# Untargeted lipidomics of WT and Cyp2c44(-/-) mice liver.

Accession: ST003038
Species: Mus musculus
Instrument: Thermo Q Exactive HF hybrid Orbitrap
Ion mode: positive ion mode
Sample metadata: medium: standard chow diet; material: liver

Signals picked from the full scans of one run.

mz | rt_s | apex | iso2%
471.2201 | 354 | 1.2e6 | -
329.1576 | 354 | 1.2e6 | -
427.1942 | 354 | 1.2e6 | -
323.1469 | 354 | 1.2e6 | -
415.1942 | 354 | 1.2e6 | -
368.3523 | 354 | 1.2e6 | -
591.4248 | 354 | 1.2e6 | -
463.3399 | 354 | 1.2e6 | -
419.3139 | 354 | 1.2e6 | -
439.1941 | 354 | 1.2e6 | -
549.4124 | 354 | 1.2e6 | -
561.4136 | 354 | 1.1e6 | -
395.1681 | 354 | 1.1e6 | -
457.2412 | 354 | 1.1e6 | -
892.5331 | 354 | 1.1e6 | -
575.4296 | 354 | 1.1e6 | -
443.2257 | 354 | 1.1e6 | -
446.3270 | 354 | 1.1e6 | -
483.2558 | 354 | 1.1e6 | -
383.2049 | 354 | 1.1e6 | -
343.1735 | 354 | 1.1e6 | -
337.1626 | 354 | 1.1e6 | -
570.3533 | 354 | 1.1e6 | -
956.5116 | 354 | 1.1e6 | -
511.2506 | 354 | 1.0e6 | -
519.4023 | 354 | 1.0e6 | -
369.1890 | 354 | 1.0e6 | -
431.3494 | 354 | 1.0e6 | -
413.2150 | 354 | 9.8e5 | -
313.1262 | 354 | 9.8e5 | -
413.1574 | 354 | 9.7e5 | -
357.1316 | 354 | 9.7e5 | -
547.3967 | 354 | 9.6e5 | -
513.2662 | 354 | 9.6e5 | -
449.3618 | 354 | 9.5e5 | -
533.3798 | 354 | 9.5e5 | -
469.2406 | 354 | 9.5e5 | -
379.1731 | 354 | 9.5e5 | -
633.4718 | 354 | 9.4e5 | -
489.3918 | 354 | 9.4e5 | -
630.3773 | 355 | 1.5e6 | -
296.2588 | 355 | 1.4e6 | -
716.3993 | 355 | 1.1e6 | -
694.4062 | 355 | 1.1e6 | -
394.2440 | 355 | 9.8e5 | -
358.3683 | 355 | 5.8e6 | -
452.3732 | 355 | 1.9e6 | -
372.3110 | 355 | 1.6e6 | -
464.3136 | 355 | 1.5e6 | -
386.3266 | 355 | 1.3e6 | -
433.3656 | 355 | 1.2e6 | -
393.3729 | 357 | 5.0e6 | -
411.3833 | 357 | 2.6e6 | -
285.2215 | 357 | 2.2e6 | -
666.4354 | 358 | 3.5e6 | -
251.0469 | 358 | 2.3e6 | -
414.3577 | 358 | 2.1e6 | -
623.3504 | 358 | 1.5e6 | -
772.4754 | 358 | 1.2e6 | -
408.2305 | 359 | 3.8e6 | -
536.3345 | 359 | 2.1e6 | -
686.4405 | 359 | 1.6e6 | -
355.2832 | 359 | 1.1e6 | -
438.3790 | 359 | 1.0e6 | -
658.3657 | 360 | 7.7e6 | 16
486.4149 | 360 | 2.2e6 | -
495.4626 | 360 | 1.7e6 | -
702.4722 | 360 | 1.5e6 | -
814.4393 | 360 | 1.4e6 | -
469.3883 | 360 | 9.8e5 | -
351.3258 | 361 | 8.2e6 | -
466.3293 | 361 | 1.6e6 | -
782.4836 | 361 | 1.1e6 | -
369.3839 | 362 | 3.1e6 | -
346.2224 | 362 | 9.9e5 | -
407.3517 | 362 | 9.4e5 | -
426.3937 | 363 | 7.6e6 | -
372.2932 | 363 | 2.3e6 | -
320.2069 | 363 | 1.0e6 | -
672.4227 | 364 | 7.3e6 | -
322.2717 | 365 | 7.4e6 | -
698.4397 | 365 | 2.6e6 | -
876.5341 | 365 | 2.4e6 | -
402.2973 | 365 | 2.2e6 | -
728.4129 | 365 | 1.9e6 | -
518.3217 | 365 | 1.8e6 | -
636.4050 | 365 | 1.7e6 | -
537.3329 | 365 | 1.4e6 | -
534.3901 | 365 | 1.4e6 | -
531.4020 | 365 | 1.1e6 | -
1047.7355 | 366 | 7.4e6 | -
464.3133 | 366 | 6.8e6 | -
874.5946 | 366 | 6.3e6 | -
878.5415 | 366 | 6.2e6 | 24
706.4304 | 366 | 5.6e6 | 40
356.2947 | 366 | 4.8e6 | -
536.3701 | 366 | 4.1e6 | -
440.3720 | 366 | 3.1e6 | -
526.4460 | 366 | 2.9e6 | -
438.3927 | 366 | 2.7e6 | -
380.3153 | 366 | 2.7e6 | -
334.1862 | 366 | 2.7e6 | -
491.3693 | 366 | 1.9e6 | -
452.3152 | 366 | 1.9e6 | -
510.3196 | 366 | 1.9e6 | -
336.2018 | 366 | 1.8e6 | -
558.3535 | 366 | 1.7e6 | -
321.2400 | 366 | 1.6e6 | -
694.4306 | 366 | 1.5e6 | -
515.3516 | 366 | 1.3e6 | -
754.4291 | 366 | 1.2e6 | -
594.3777 | 366 | 1.1e6 | -
507.3639 | 366 | 1.1e6 | -
644.3932 | 367 | 7.5e6 | -
468.3077 | 367 | 6.0e6 | -
494.3241 | 367 | 5.6e6 | -
860.4923 | 367 | 3.7e6 | 23
740.4357 | 367 | 3.3e6 | -
892.4838 | 367 | 3.3e6 | -
952.5030 | 367 | 3.2e6 | -
994.5503 | 367 | 3.0e6 | -
910.5325 | 367 | 2.8e6 | -
328.2843 | 367 | 2.7e6 | -
886.5479 | 367 | 2.6e6 | -
522.3544 | 367 | 2.3e6 | -
862.5487 | 367 | 2.2e6 | -
351.2293 | 367 | 2.2e6 | -
467.2967 | 367 | 2.1e6 | -
656.3928 | 367 | 2.1e6 | -
367.2023 | 367 | 2.0e6 | -
510.3564 | 367 | 2.0e6 | -
638.4029 | 367 | 1.8e6 | -
570.4744 | 367 | 1.7e6 | -
826.4859 | 367 | 1.6e6 | -
896.5681 | 367 | 1.6e6 | -
936.5470 | 367 | 1.5e6 | -
441.3933 | 367 | 1.4e6 | -
586.4679 | 367 | 1.4e6 | -
704.4511 | 367 | 1.3e6 | -
708.4786 | 367 | 1.2e6 | -
612.4857 | 367 | 1.2e6 | -
530.4416 | 367 | 1.1e6 | -
444.3674 | 367 | 1.1e6 | -
452.2483 | 367 | 1.0e6 | -
614.5002 | 367 | 1.0e6 | -
860.5327 | 367 | 1.0e6 | -
720.4459 | 367 | 1.0e6 | -
509.4185 | 367 | 1.0e6 | -
329.2474 | 367 | 9.8e5 | -
618.3787 | 367 | 9.5e5 | -
496.3398 | 367 | 7.8e6 | -
660.4238 | 367 | 6.6e6 | -
444.4044 | 367 | 6.6e6 | -
676.4554 | 367 | 5.5e6 | -
732.4460 | 367 | 5.4e6 | -
966.5192 | 367 | 4.7e6 | 19
828.5031 | 367 | 4.5e6 | -
478.3320 | 367 | 3.8e6 | -
934.5307 | 367 | 3.3e6 | -
848.5664 | 367 | 3.2e6 | -
678.4349 | 367 | 2.9e6 | -
500.4300 | 367 | 2.7e6 | -
512.4305 | 367 | 2.5e6 | -
480.3074 | 367 | 2.5e6 | -
664.4193 | 367 | 2.5e6 | -
726.4205 | 367 | 2.4e6 | -
844.5366 | 367 | 2.4e6 | -
650.4048 | 367 | 2.3e6 | -
392.2280 | 367 | 2.2e6 | -
924.4733 | 367 | 2.2e6 | -
496.3752 | 367 | 2.2e6 | -
454.2930 | 367 | 2.1e6 | -
682.4065 | 367 | 2.0e6 | -
528.4260 | 367 | 1.7e6 | -
348.2017 | 367 | 1.6e6 | -
634.3724 | 367 | 1.5e6 | -
814.5232 | 367 | 1.5e6 | -
564.3657 | 367 | 1.4e6 | -
542.4397 | 367 | 1.4e6 | -
626.4995 | 367 | 1.4e6 | -
810.4916 | 367 | 1.3e6 | -
638.3689 | 367 | 1.3e6 | -
758.4612 | 367 | 1.3e6 | -
484.3995 | 367 | 1.3e6 | -
628.5155 | 367 | 1.2e6 | -
700.4180 | 367 | 1.2e6 | -
572.4541 | 367 | 1.1e6 | -
374.2171 | 367 | 1.1e6 | -
514.4098 | 367 | 1.1e6 | -
598.5053 | 367 | 1.1e6 | -
568.4582 | 367 | 1.0e6 | -
642.4939 | 367 | 9.7e5 | -
554.4412 | 367 | 9.6e5 | -
673.4368 | 368 | 9.3e6 | 13
555.4567 | 368 | 6.9e6 | -
303.2318 | 368 | 6.8e6 | -
284.2584 | 368 | 5.2e6 | -
381.3359 | 368 | 4.7e6 | -
427.2816 | 368 | 4.4e6 | -
556.4587 | 368 | 4.3e6 | 23
